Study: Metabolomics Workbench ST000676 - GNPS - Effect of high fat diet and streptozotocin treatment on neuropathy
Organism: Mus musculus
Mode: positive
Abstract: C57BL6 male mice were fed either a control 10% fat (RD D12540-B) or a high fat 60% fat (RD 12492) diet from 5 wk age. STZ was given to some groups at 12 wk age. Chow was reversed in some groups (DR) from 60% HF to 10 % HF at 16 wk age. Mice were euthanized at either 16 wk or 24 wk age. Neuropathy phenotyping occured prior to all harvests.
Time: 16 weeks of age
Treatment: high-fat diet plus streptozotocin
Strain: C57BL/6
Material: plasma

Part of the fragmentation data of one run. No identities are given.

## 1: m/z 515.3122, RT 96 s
          m/z    Intensität
     104.1066             9
     162.9463             2
     240.0986             2
     313.2719             4
     419.1874             2
     431.1848             3
     478.2645             3
     478.3298            13
     485.7765             4
     515.3132           100

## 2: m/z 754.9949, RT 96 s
          m/z    Intensität
     184.0717             5
     459.2487            15
     478.3261             5
     496.3396            75
     497.3441             7
     518.3212           100
     519.3244            10
     754.9927            16

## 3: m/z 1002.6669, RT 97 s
          m/z    Intensität
     496.3387            17
     518.3203            10
     991.6749            71
     992.6636            17
    1002.6575           100

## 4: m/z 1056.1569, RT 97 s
          m/z    Intensität
     104.1079             8
     496.3418            13
     518.3195            52
     534.2867            16
     560.3101            15
     561.3091             9
    1013.6642            28
    1014.6680            15
    1039.6646             7
    1056.1427           100

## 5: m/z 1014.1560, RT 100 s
          m/z    Intensität
     459.2486            23
     460.2516             8
     518.3216           100
     519.3256            56
    1014.1576            68

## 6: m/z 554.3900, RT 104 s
          m/z    Intensität
     184.0732            12
     478.3304             8
     496.3409           100
     554.3954            15

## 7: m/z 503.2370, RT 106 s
          m/z    Intensität
      59.0637            99
      88.1160            26
     314.2787            30
     340.2940            54
     362.2744            49
     444.2814           100
     460.2466            66
     460.2715            27
     485.2870            25
     486.2890            37

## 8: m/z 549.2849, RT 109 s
          m/z    Intensität
      59.0627            12
     184.0731            30
     185.0754             7
     435.1662             2
     531.3643             4
     549.2880           100

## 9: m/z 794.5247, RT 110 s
          m/z    Intensität
     184.0721             5
     485.2632            16
     486.2628             4
     504.3413             5
     522.3563            63
     523.3589            41
     544.3364           100
     545.3448            49
     546.3298             4
     794.5182            51

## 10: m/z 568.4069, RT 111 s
          m/z    Intensität
     184.0728            26
     510.3558           100
     568.4093            14

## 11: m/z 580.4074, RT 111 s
          m/z    Intensität
     184.0730            10
     504.3441             7
     522.3557           100
     580.4077            16

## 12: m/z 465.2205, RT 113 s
          m/z    Intensität
     119.0848             8
     197.0707            11
     220.1240            31
     223.1505             9
     235.1470           100
     237.1625            24
     281.1095            10
     313.1348             9
     331.1463            57
     465.2167            56

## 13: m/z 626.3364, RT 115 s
          m/z    Intensität
     184.0720             6
     346.0218            16
     463.2213            26
     485.2689            24
     510.3475             8
     544.3339            88
     566.2728             6
     566.3170            15
     568.3422            24
     626.3417           100

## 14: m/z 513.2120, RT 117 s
          m/z    Intensität
     457.1520           100
     513.2147            40

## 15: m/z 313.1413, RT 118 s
          m/z    Intensität
      91.0558            56
     149.0237           100
     205.0855            40
     220.1240            10
     239.0782             6
     313.1395            62

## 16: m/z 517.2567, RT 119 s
          m/z    Intensität
     161.0195             8
     164.9511            14
     301.1601             7
     334.3067             6
     399.0761             6
     415.1094            15
     457.2807            17
     458.2898           100
     500.3018            11
     517.2608            73

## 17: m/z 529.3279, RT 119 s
          m/z    Intensität
     104.1067             7
     327.2856             4
     328.2122             3
     329.2025             9
     330.2153             5
     473.1282            34
     488.2038             3
     492.3482            13
     512.4177             4
     529.3270           100

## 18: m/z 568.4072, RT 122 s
          m/z    Intensität
     184.0731            11
     492.3455             7
     510.3560           100
     568.4092            15

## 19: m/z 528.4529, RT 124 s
          m/z    Intensität
      89.0595            16
     133.0853            28
     134.0892            13
     177.1113            12
     178.1153            11
     327.2026            37
     328.2042            84
     329.2066           100
     511.1904            21
     511.4126            55

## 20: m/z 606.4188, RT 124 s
          m/z    Intensität
     184.0737            14
     443.2610             4
     530.3567             5
     532.3296             8
     548.3018             7
     548.3678           100

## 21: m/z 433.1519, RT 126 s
          m/z    Intensität
     215.1418             3
     223.0520             5
     244.9984             4
     271.2068             4
     279.1136             4
     321.0299            11
     335.1777             9
     377.0927            23
     416.2122             3
     433.1554           100

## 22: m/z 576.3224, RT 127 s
          m/z    Intensität
      88.1131            22
     119.0858             8
     133.0642             1
     263.1268             3
     307.1181             1
     397.1998             4
     411.1811             2
     433.1543             1
     531.2734            24
     576.3245           100

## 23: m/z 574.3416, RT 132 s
          m/z    Intensität
      88.1121             5
     149.0211            37
     184.0709             7
     205.0843            32
     279.1583           100
     296.1841             4
     533.1856             5

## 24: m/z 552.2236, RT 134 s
          m/z    Intensität
     455.1337            40
     496.3459             4
     511.2016           100
     535.2881             7
     552.2317             5

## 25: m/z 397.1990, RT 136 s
          m/z    Intensität
     119.0847             6
     295.1929            30
     296.1982           100
     314.2111             6
     315.1647             6
     356.2192            16
     380.2854             4
     397.2006            28

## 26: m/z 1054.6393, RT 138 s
          m/z    Intensität
     524.3707           100
    1054.6429            27

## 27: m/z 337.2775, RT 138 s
          m/z    Intensität
      59.0626            80
     123.1173             3
     245.2288             6
     279.0933            14
     295.1882             6
     295.2043             4
     296.1999            60
     314.2014             7
     337.2737           100

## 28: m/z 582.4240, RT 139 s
          m/z    Intensität
     184.0730            12
     506.3618             9
     524.3711           100
     582.4240            14

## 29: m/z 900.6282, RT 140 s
          m/z    Intensität
     487.2785             5
     546.3518           100
     644.3187            22
     737.4516             4
     840.5406            54
     900.6225            12

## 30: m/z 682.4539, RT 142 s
          m/z    Intensität
     104.1075             6
     543.3414             5
     554.3349            69
     554.8373             7
     562.3198             6
     622.3319           100
     682.4532            23

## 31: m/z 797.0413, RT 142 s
          m/z    Intensität
     487.2792            14
     506.3630             4
     524.3726            69
     525.3754             6
     546.3544           100
     547.3565             9
     797.0397            12

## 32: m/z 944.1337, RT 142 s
          m/z    Intensität
     104.1080             6
     487.2772             5
     546.3532            38
     547.3631             3
     816.0191            21
     816.5167             7
     840.5396             4
     901.4684             3
     944.1371           100

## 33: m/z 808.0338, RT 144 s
          m/z    Intensität
     487.2791            19
     546.3533           100
     547.3514            11
     808.0322            28

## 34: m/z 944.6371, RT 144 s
          m/z    Intensität
     104.1061             5
     487.2782             7
     524.3773             4
     546.3588            26
     547.3673             7
     562.3431             4
     816.5254            17
     817.0202             4
     840.5350             6
     944.6420           100

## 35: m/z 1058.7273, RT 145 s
          m/z    Intensität
     524.3705            20
     546.3509            10
    1047.7382            95
    1048.7380            20
    1058.7219           100

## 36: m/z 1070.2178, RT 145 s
          m/z    Intensität
     487.2791            21
     488.2831             9
     546.3535            99
     547.3583            56
    1067.3030             4
    1070.2214           100

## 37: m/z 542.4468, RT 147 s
          m/z    Intensität
      89.0602             2
     133.0859             5
     134.0902             2
     177.1112             2
     327.2014             6
     328.2048            12
     329.2082            14
     483.2497             1
     525.4266             6
     542.4512           100

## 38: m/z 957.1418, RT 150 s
          m/z    Intensität
     104.1073             5
     487.2823             4
     546.3538            43
     547.3588             5
     616.1774             8
     617.1807            13
     675.2371             5
     816.0165            15
     816.5210             6
     957.1450           100

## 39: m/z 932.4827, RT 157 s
          m/z    Intensität
     581.2444             9
     637.3070           100
     654.3331            55
     932.4879            18

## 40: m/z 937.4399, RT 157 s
          m/z    Intensität
     301.1410            38
     637.3040             4
     659.2872            94
     937.4407           100

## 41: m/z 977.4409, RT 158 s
          m/z    Intensität
     659.2883            86
     660.2883            15
     977.4359           100

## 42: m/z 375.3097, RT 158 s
          m/z    Intensität
     315.2258            55
     357.2984           100
     357.3225            13

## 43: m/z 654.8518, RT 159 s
          m/z    Intensität
     393.0862             4
     525.1792            11
     526.1848             9
     581.2426            34
     582.2465            33
     637.3054            61
     638.3088           100

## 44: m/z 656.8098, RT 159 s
          m/z    Intensität
     581.2422            28
     582.2473            10
     583.2496            36
     584.2532            12
     637.3069            89
     638.3094            10
     639.3129           100
     640.3155            48
     654.3334            15
     656.8096            41

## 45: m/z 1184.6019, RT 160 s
          m/z    Intensität
     397.2006             5
     531.2750           100
     548.3029            17
     637.3041             6
    1184.6029            49

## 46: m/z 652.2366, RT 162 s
          m/z    Intensität
     184.0721            32
     579.2264             5
     635.2899           100

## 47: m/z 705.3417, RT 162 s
          m/z    Intensität
      69.0449            13
     184.0720             1
     637.3275             1
     645.3236             6
     664.2643             1
     664.3171             1
     703.0928             1
     705.3415           100

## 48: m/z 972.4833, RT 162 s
          m/z    Intensität
     581.2418            13
     637.3038           100
     638.3095            21
     654.3316            45
     655.3345             7
     972.4803            33

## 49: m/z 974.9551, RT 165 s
          m/z    Intensität
     581.2337            11
     581.2682             5
     637.3029           100
     638.2872             8
     638.3219            10
     654.3348            33
     659.2837            77
     660.3004             9
     966.4365             4
     974.9597            87

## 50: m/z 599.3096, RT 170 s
          m/z    Intensität
      69.0459            12
     119.0845            12
     263.1281             5
     304.2925             5
     320.3097             4
     321.3208             4
     397.2037             8
     411.1836             4
     531.2731            70
     599.3114           100

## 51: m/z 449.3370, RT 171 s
          m/z    Intensität
      59.0618            51
     171.1460             2
     294.1479             4
     348.2341             5
     403.3620             3
     431.3528             3
     449.3358           100

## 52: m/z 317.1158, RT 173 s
          m/z    Intensität
      59.0645             2
     128.9516             6
     145.0917             2
     256.9640            17
     282.1920             2
     317.1137           100

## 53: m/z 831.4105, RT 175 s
          m/z    Intensität
     301.1407             6
     553.2551           100
     831.4097            27

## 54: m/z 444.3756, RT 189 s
          m/z    Intensität
      59.0612            42
     100.1082            11
     185.1145            18
     309.2085            41
     310.2137           100
     324.2282            75
     367.2621            82
     384.2484            53
     427.3800            15
     427.3985            13

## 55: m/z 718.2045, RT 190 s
          m/z    Intensität
     184.0734             6
     330.2493             4
     439.3056             4
     557.1580             5
     616.1783           100
     616.2112             7
     617.1653            12
     617.1957             7
     658.2214             4

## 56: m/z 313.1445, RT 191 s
          m/z    Intensität
      91.0546            83
      95.0823             4
     121.0322             5
     128.0317             5
     149.0221           100
     205.0823            32
     295.2054             5
     296.1905             6
     313.1425            95

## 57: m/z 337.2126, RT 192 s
          m/z    Intensität
      59.0623           100
     279.0986            14
     319.1902             4
     337.2146            55

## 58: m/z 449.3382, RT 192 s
          m/z    Intensität
      59.0625            16
     104.9916             9
     307.2479             5
     315.2243             7
     367.2800           100
     389.2601            26
     449.3426            67

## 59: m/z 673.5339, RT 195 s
          m/z    Intensität
     329.2434           100
     367.2817            19
     389.2641             6
     673.5372            82

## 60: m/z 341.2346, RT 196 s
          m/z    Intensität
     301.1364            11
     323.2252           100
     341.2316             8

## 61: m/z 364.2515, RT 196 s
          m/z    Intensität
     253.2518             5
     255.2590            10
     323.2256           100
     327.2871             6
     328.2945             4
     329.2950            70
     341.2341             5
     347.3033            57
     364.2512             9

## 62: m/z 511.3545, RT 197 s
          m/z    Intensität
      59.0618            10
     133.0843             1
     184.0726             2
     293.1949             4
     367.2817             2
     370.3336             5
     455.1312             4
     476.2267             9
     494.2387            11
     511.3539           100

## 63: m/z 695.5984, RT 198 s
          m/z    Intensität
     350.3055             5
     351.3060           100
     580.5379            36
     695.5979            56

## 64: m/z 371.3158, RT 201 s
          m/z    Intensität
      59.0628            45
      71.0861            14
      88.1132            24
     111.0433            44
     129.0537           100
     147.0634            24
     166.9542            15
     241.1765            16
     268.9762            46
     354.3378            16

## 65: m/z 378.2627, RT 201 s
          m/z    Intensität
      83.0874            12
     100.1117           100
     151.0934            11
     179.1282            12
     219.1852            11
     256.9563             6
     361.2000             5
     361.2214             6
     361.3303            82
     378.2578            84

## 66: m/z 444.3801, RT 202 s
          m/z    Intensität
      59.0625            36
     185.1156             5
     310.2198             9
     323.2151             5
     324.2273            10
     427.3352             2
     427.3658             3
     427.3877             2
     427.4023             3
     444.3809           100

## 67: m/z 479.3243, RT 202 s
          m/z    Intensität
      59.0629            21
      88.1122           100
      89.1153            19
     397.2376             5
     461.3799            12
     479.3232            87

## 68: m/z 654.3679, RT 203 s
          m/z    Intensität
     581.2690            11
     637.3273           100

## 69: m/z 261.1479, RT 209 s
          m/z    Intensität
      98.9755            65
      99.9746            26
     141.0010            16
     158.9990           100
     159.0345             8
     159.9978            88
     160.0310            25
     201.0257            37
     226.1458            30
     261.1458            64

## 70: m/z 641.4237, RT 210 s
          m/z    Intensität
     111.0947             5
     219.1743           100
     301.1352             8
     363.2222             5
     363.2542             5
     568.3266             4
     641.4265            72

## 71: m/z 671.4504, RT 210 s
          m/z    Intensität
     301.1397            10
     393.2975           100
     671.4518            25

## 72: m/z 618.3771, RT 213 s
          m/z    Intensität
      88.1128            16
     413.2616             1
     455.3412             1
     506.1847             2
     531.2819             2
     558.1492             1
     558.1920             1
     559.1622             5
     583.4219             1
     618.3760           100

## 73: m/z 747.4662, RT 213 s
          m/z    Intensität
     177.0892             5
     276.0956             8
     506.1929            40
     562.2482            33
     600.3207             8
     618.3183           100
     674.3807            43
     687.1671             6
     730.4373            23
     747.4765            91

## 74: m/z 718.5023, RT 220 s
          m/z    Intensität
     184.0716             6
     616.1729           100
     617.1750             9
     718.4986            55

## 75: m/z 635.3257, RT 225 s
          m/z    Intensität
     219.1730             3
     223.0493             1
     241.1912             1
     279.1143             2
     361.0978             4
     467.1292             3
     467.1574             2
     523.2001            13
     579.2643            23
     635.3268           100

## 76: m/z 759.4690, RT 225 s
          m/z    Intensität
     217.1588             6
     219.1740            25
     266.9821            10
     306.1063             5
     468.2278             5
     524.2766            20
     703.3104             6
     742.4772             6
     742.5271             5
     759.4692           100

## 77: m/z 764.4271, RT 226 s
          m/z    Intensität
     480.2811             2
     486.3590             1
     546.2546             1
     579.5360            17
     581.4132             6
     616.1787             1
     617.1752             6
     705.4120             4
     761.9877             3
     764.4249           100

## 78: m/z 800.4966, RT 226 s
          m/z    Intensität
      59.0625             5
     149.0226            15
     150.0267             7
     167.0318             5
     279.1582             5
     280.1639             6
     391.2838            44
     392.2883            70
     393.2929            42
     800.4976           100

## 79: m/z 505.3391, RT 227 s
          m/z    Intensität
      59.0613            18
     115.0878            11
     133.0659             8
     149.0246             6
     187.1527             7
     392.2708             6
     392.2904            16
     413.2678             9
     496.8744             6
     505.3408           100

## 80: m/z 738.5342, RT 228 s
          m/z    Intensität
     126.0205             6
     337.2549             9
     355.2637             6
     462.2677            28
     480.2784           100
     498.2901            47
     738.5417            24

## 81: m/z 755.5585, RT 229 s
          m/z    Intensität
     126.0218             4
     337.2520             6
     355.2633             6
     462.2647            27
     480.2781           100
     498.2883            55
     738.5323            40
     755.5573            51

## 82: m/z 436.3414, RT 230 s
          m/z    Intensität
     149.0226            29
     167.0344             9
     279.1535             7
     377.1185             4
     377.1372             3
     391.2825            43
     395.0923             5
     419.3116             3
     419.3584             2
     436.3450           100

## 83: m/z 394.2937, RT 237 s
          m/z    Intensität
     116.1417             4
     149.0225            24
     150.0272            31
     151.0274            40
     152.0319            13
     169.0370             7
     281.1622             7
     282.1709             5
     377.3248             5
     394.2973           100

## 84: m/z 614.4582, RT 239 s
          m/z    Intensität
     177.0897            20
     302.1525             2
     335.1318             4
     336.1296             6
     415.2413             8
     555.1660             5
     555.1915             5
     579.3729             5
     597.4379             3
     614.4641           100

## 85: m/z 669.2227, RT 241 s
          m/z    Intensität
      59.0620            19
     219.1732            47
     279.0918            16
     279.1216             7
     413.2707            16
     596.3646            12
     596.3848             4
     616.1673             7
     652.4845             3
     669.2211           100

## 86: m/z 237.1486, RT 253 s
          m/z    Intensität
      57.0707            11
      98.9743            14
     139.0381             6
     154.9769             7
     158.9975            11
     159.0381             6
     195.0996           100
     195.1265             6
     219.0554             6
     237.1468            44

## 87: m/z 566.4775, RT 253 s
          m/z    Intensität
      88.1125            26
     243.2113             2
     369.3518            37
     479.3752             5
     566.4744           100

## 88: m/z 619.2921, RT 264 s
          m/z    Intensität
     229.0975             4
     229.1438             3
     341.1536             5
     413.2673             4
     559.3157             5
     560.1656             5
     589.2875             3
     602.3636             3
     602.4398             3
     619.2936           100

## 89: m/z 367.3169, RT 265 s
          m/z    Intensität
      88.1126           100
      89.1155            35
     322.3089             6
     367.3168            55

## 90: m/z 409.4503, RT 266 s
          m/z    Intensität
     149.0224            38
     150.0258            20
     167.0327             5
     168.0372             2
     279.1590             3
     280.1602             4
     392.2848            45
     409.4507           100

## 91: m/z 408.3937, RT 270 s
          m/z    Intensität
     149.0229           100
     167.0332            15
     279.1590             9
     391.2847            56

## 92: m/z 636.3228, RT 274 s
          m/z    Intensität
     507.1672            20
     563.2291            13
     595.2776             4
     619.2915           100

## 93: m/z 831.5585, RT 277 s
          m/z    Intensität
     184.0719             6
     219.1728             8
     231.1735            11
     413.2667            13
     441.2971            15
     702.3833             3
     758.4437             2
     796.5493             2
     814.5627             2
     831.5648           100

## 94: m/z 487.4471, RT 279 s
          m/z    Intensität
      59.0629            43
      97.0743             8
     209.0742             6
     301.1423             5
     427.2472            10
     427.2657             9
     427.3450             4
     445.3693            18
     469.3671            27
     487.4420           100

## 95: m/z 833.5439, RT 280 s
          m/z    Intensität
     219.1746             6
     417.1580            90
     592.2621            13
     704.3883             8
     833.5436           100

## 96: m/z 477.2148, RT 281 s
          m/z    Intensität
     215.1427            11
     223.0524            14
     243.1754             4
     271.2060            19
     279.1152            31
     305.0349            16
     335.1782            61
     361.0977            44
     417.1592           100
     477.2144            10

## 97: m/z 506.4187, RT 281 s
          m/z    Intensität
      88.1131            61
     147.0207             7
     321.0282            25
     377.0917            64
     433.1588            42
     489.2241           100
     489.3156            11
     489.4199             7
     504.8146             5
     506.4219           100

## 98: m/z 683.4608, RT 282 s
          m/z    Intensität
     510.1853             4
     511.1873             7
     566.2516             4
     567.2512             9
     622.3113            19
     623.3159           100
     643.2963             5
     683.4582            34

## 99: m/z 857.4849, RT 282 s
          m/z    Intensität
     219.1739             6
     275.0839             7
     579.2598            16
     643.2889            10
     646.5083             5
     797.4318           100
     857.4844            96

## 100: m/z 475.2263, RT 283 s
          m/z    Intensität
     147.0183             6
     307.0361             5
     362.0959             6
     363.1027             8
     418.1609            36
     419.1650           100
     475.2264            77
